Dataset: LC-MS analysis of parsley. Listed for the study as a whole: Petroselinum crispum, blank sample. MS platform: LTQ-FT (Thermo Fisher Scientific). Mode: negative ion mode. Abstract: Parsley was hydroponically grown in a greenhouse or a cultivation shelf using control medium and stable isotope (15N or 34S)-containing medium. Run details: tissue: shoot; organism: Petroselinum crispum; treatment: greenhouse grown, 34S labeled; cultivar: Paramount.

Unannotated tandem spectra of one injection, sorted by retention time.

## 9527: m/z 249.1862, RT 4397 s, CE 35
231.2469 25
229.2300 6
205.2294 100
151.0751 3

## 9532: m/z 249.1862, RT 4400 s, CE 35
231.1297 25
229.2465 5
205.2166 100
151.1585 5

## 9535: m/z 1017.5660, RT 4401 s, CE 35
999.9414 55
999.2920 100
955.5563 25
913.4933 34
886.4142 45
869.3263 33
851.3892 24
834.0496 26
813.6050 18
499.1122 17
356.9565 17
309.2492 14
308.1465 76

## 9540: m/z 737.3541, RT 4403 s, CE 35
695.3800 6
691.2021 4
677.0656 6
501.1689 4
484.8803 4
401.1142 7
251.1670 100

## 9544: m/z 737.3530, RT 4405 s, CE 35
719.3975 3
677.2650 3
591.2447 4
485.0914 5
280.1940 4
279.1758 13
277.2338 7
251.1242 100

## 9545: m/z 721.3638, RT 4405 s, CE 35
675.1878 100
397.2188 21

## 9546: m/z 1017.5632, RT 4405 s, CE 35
999.4690 35
974.2195 39
933.1781 26
894.7432 12
888.2349 19
887.5170 31
809.3978 48
767.2732 23
766.3475 14
765.4052 49
685.9926 42
672.3737 15
661.0842 100
545.1749 22
509.2259 20
308.3118 72
292.3184 39

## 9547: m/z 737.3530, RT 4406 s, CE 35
717.4344 5
709.2481 7
692.3970 6
681.7482 5
680.3134 10
678.6177 12
654.4265 5
652.3204 15
649.8676 16
649.1911 26
642.6117 12
630.8553 23
629.2930 14
609.2676 4
588.3780 7
528.3575 4
486.2705 12
460.5162 5
457.6857 4
402.3942 9
392.4499 4
385.0993 11
369.2570 9
300.0877 11
277.3280 9
275.0483 9
252.2252 40
251.0967 100

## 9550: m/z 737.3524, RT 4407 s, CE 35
277.1893 6
251.1012 100

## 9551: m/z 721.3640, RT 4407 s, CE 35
675.1461 100
415.2479 4
397.2003 15

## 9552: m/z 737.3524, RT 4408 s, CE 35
719.6806 16
716.3964 17
702.1206 9
700.1782 11
694.6423 10
692.3411 15
676.7539 11
670.7065 12
653.1948 10
651.8555 7
640.2777 19
631.4177 8
630.7320 13
609.1664 39
576.9082 8
501.2350 11
491.5990 10
486.3694 10
473.3682 13
401.1545 14
293.2126 8
280.2786 13
279.1826 13
269.2428 5
252.3036 68
251.1632 100

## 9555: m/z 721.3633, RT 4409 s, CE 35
675.2056 100
397.1867 14

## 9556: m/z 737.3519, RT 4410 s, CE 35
719.3243 6
700.1020 8
695.2060 11
693.9543 11
687.6262 9
683.6868 13
678.4039 43
662.7141 32
658.3918 7
654.1031 35
641.6694 7
629.5901 37
626.5911 14
606.0766 7
605.3687 12
587.3397 11
577.6617 18
575.7057 8
561.5158 8
560.0602 11
505.5406 9
486.9511 7
477.3997 18
468.0984 6
438.1057 20
402.2382 11
252.1822 100
251.1476 91

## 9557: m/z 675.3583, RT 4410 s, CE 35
415.1689 39
397.2601 100
305.1387 6
277.2363 4
235.1607 8

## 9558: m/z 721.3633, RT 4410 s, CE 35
704.2936 5
703.5872 14
679.3509 4
676.8481 5
676.1799 100
675.2339 82
626.5405 5
587.3350 4
582.4694 4
485.3200 3
471.2875 3
470.2285 7
469.2864 11
460.2946 3
398.1214 8
397.0944 12
390.9484 8
339.9105 4
305.2026 4
255.2324 8

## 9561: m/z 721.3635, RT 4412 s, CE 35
693.3552 3
691.1448 5
676.2593 100
675.2368 46
661.4592 5
659.2576 4
625.3969 6
588.6160 5
501.6506 4
470.4637 5
469.4838 8
415.0933 4
398.3181 7
397.1479 19
373.1207 3
251.3037 4

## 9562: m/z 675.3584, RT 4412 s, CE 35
415.2269 36
397.1304 100
305.1503 7
287.1254 4
277.2390 4
235.1514 6

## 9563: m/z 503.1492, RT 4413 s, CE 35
489.3239 29
488.2469 100
485.3352 67
471.5298 23
459.1970 36
446.1242 23
443.3535 18
441.2767 18
437.6993 79
436.7698 35
415.2309 15
412.8956 30
405.6978 12
370.1169 16
356.8337 46
353.1519 14
322.9999 32
183.1923 34
179.0293 13

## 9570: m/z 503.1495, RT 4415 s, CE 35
488.3391 100
485.4330 39
484.5786 13
467.3531 12
466.2072 19
460.1002 14
459.4483 76
457.2763 73
443.4250 35
441.4355 56
440.6741 14
439.4485 11
431.3848 11
392.8894 11
323.2912 15
319.0766 11
281.0315 28
271.3110 14
269.0904 19
261.1850 39
251.1349 92
248.7708 12
179.0664 28
162.8429 10

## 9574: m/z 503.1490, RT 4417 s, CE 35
494.2201 23
487.8616 24
487.1561 16
485.9914 8
485.2343 39
483.2674 13
475.5482 8
469.3941 6
465.1815 18
464.1667 6
459.3830 5
457.3563 17
445.2288 4
431.1230 4
429.2430 17
419.3120 13
403.3891 16
401.3230 11
387.1273 10
339.1909 5
283.3239 9
251.1623 100
245.0835 15
223.0703 4
192.8309 5

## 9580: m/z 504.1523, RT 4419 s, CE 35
486.5581 55
485.5732 14
484.2290 15
476.2703 13
470.4658 22
468.3402 36
460.4183 49
459.5252 21
408.2573 36
400.3170 47
398.8966 74
336.1564 17
259.3234 17
252.2399 100
211.0180 11
201.1211 20
172.8273 35

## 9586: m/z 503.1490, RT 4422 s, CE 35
487.4560 13
486.0483 19
485.3773 37
476.5558 23
468.3592 17
458.1820 19
457.2878 6
441.4827 6
438.3023 7
432.4433 6
403.2964 15
387.4132 6
386.3614 8
355.1388 32
334.2336 6
330.2720 7
298.3183 8
279.2639 45
252.1301 83
251.2384 100
197.1079 8

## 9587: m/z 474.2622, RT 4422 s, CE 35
277.2573 100

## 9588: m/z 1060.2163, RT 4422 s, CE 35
809.1786 100
808.5210 8

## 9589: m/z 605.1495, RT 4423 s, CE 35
563.1863 72
561.1327 7
545.2091 36
473.2703 32
455.1744 3
443.1126 5
311.1338 4
269.0281 100

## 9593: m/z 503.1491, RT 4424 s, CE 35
488.4511 8
486.2981 35
485.3784 36
484.3925 8
467.4091 11
461.8057 8
460.4528 13
459.5330 8
458.5013 8
447.1042 9
444.2289 9
441.2346 11
435.9034 57
423.4368 33
385.3353 8
371.1322 8
366.9415 21
363.3991 11
324.2343 9
308.2274 10
279.3206 76
277.7070 22
269.1820 11
252.0614 60
251.2369 100
221.8791 7

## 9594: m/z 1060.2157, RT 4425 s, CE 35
809.1411 100

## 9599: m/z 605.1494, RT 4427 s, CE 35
563.2005 74
561.1104 8
545.1760 30
473.1342 32
443.2304 5
311.1074 5
269.0971 100

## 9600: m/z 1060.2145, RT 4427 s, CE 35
809.1190 100

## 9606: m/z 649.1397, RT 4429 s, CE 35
630.4476 3
605.2834 100
604.1080 5
559.3662 23
558.7213 12
398.1092 7
397.0059 5
352.9926 3

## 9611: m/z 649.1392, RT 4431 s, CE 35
605.1854 100
603.9731 10
559.2470 19
558.4409 10
398.1232 4
397.0804 6
354.1419 5
278.9807 6

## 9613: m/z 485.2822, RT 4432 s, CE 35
471.4820 8
470.3050 62
469.2909 100
467.3568 4
455.3618 6
430.3678 8
429.3502 40
428.2768 26
427.4876 6
422.3532 16
421.3699 52
413.2624 5
386.1479 4
281.1932 8
280.1683 49

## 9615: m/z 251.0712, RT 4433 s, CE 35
224.1139 15
223.2091 100
222.1463 58
209.1242 17
208.1224 58
207.1090 77
206.1912 9
193.2150 9

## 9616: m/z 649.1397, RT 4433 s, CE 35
627.0139 5
605.3188 100
604.6647 35
589.3223 6
559.0602 37
414.2778 6
403.2584 4
398.0927 8
396.9039 4
353.8744 4

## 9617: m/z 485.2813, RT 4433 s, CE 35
471.2969 9
470.3135 63
469.3178 100
467.3803 4
455.3653 5
430.1727 5
429.2969 43
428.3460 26
427.3062 6
422.4319 11
421.4218 41
413.3163 5
386.2541 5
281.2346 6
280.2156 45
249.2254 13

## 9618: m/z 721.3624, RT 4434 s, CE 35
702.9456 26
688.4465 4
685.2817 4
675.3138 100
674.7092 46
663.3643 4
653.1224 5
647.6172 6
603.3113 4
575.2623 5
560.1901 7
559.3817 7
547.2075 8
535.2482 6
513.4236 4
489.5413 7
485.4924 9
484.3804 18
483.3854 22
470.5056 6
469.3083 28
468.1224 6
443.2935 3
415.2684 4
397.2311 16
391.1872 23
325.3510 7
219.2028 5

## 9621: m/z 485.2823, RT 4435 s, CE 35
471.3381 11
470.3100 76
469.3423 100
455.2705 8
430.2514 7
429.3227 34
428.3512 14
427.5064 7
422.3943 13
421.3835 44
413.3166 12
386.3926 5
372.2333 4
281.2857 8
280.1987 49

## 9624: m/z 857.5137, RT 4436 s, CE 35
839.4382 5
813.1318 7
812.1516 5
811.1786 7
779.5014 3
695.5659 5
645.0507 3
606.3132 12
604.0735 5
596.5322 4
595.2861 27
577.3624 100
563.1595 4
417.8702 3
415.2839 42
351.0429 4
297.0783 6
279.2991 70
278.2710 3
259.0352 7
241.0933 5

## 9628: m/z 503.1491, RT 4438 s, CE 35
485.2286 100
475.2189 54
467.4502 60
459.5087 11
457.3102 40
446.2013 17
442.0658 27
437.2605 18
428.9757 6
425.4792 8
419.6735 11
418.5030 20
415.2234 9
411.3415 16
404.4340 7
397.2281 14
371.4355 12
369.1403 21
341.2404 7
323.0807 18
299.1432 56
298.0110 12
284.2904 6
252.9985 8
252.2997 8
251.0302 83
214.0745 7
160.9095 10

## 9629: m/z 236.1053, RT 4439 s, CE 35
218.1150 68
208.0530 3
192.1448 100

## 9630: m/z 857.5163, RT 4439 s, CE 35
839.0224 5
812.6037 5
669.8696 4
606.0331 4
605.2111 11
604.3049 4
595.3637 24
579.2308 6
577.4584 100
563.1453 18
493.2512 4
417.4017 5
415.3298 33
296.9459 13
279.3290 63
240.9648 5

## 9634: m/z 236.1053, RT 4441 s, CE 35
218.1333 93
192.0695 100

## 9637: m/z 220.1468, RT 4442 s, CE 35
205.0810 100

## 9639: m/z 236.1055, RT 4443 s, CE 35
218.1582 97
207.2310 3
192.1761 100

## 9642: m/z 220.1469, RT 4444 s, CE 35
205.0899 100

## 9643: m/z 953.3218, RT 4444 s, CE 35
935.3410 16
934.5906 16
909.2225 3
907.6026 4
905.2116 12
873.2298 5
866.6438 9
865.6425 4
849.1964 4
837.3463 6
834.5435 5
811.2802 7
777.3148 31
757.2285 100
755.4725 12
745.1697 3
743.2537 5
653.2907 3
610.3090 4
597.2033 39
549.0587 4
454.9355 5
401.3301 12

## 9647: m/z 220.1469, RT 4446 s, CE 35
205.0607 100

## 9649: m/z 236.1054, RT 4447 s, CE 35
219.1953 65
218.0393 17
193.1772 100
192.0726 20

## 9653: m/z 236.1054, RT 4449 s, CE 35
219.2032 66
218.1206 14
193.1105 100
192.1222 20

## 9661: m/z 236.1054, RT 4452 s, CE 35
219.2139 54
218.1502 28
193.1882 100
192.2003 35

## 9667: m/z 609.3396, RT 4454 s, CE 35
591.2482 50
573.4613 3
537.3293 15
536.2455 10
387.2137 11
315.1395 30
293.2328 26
275.2070 28
258.1730 25
236.0732 67
231.2508 9
221.2708 48
220.1644 100
205.0580 8
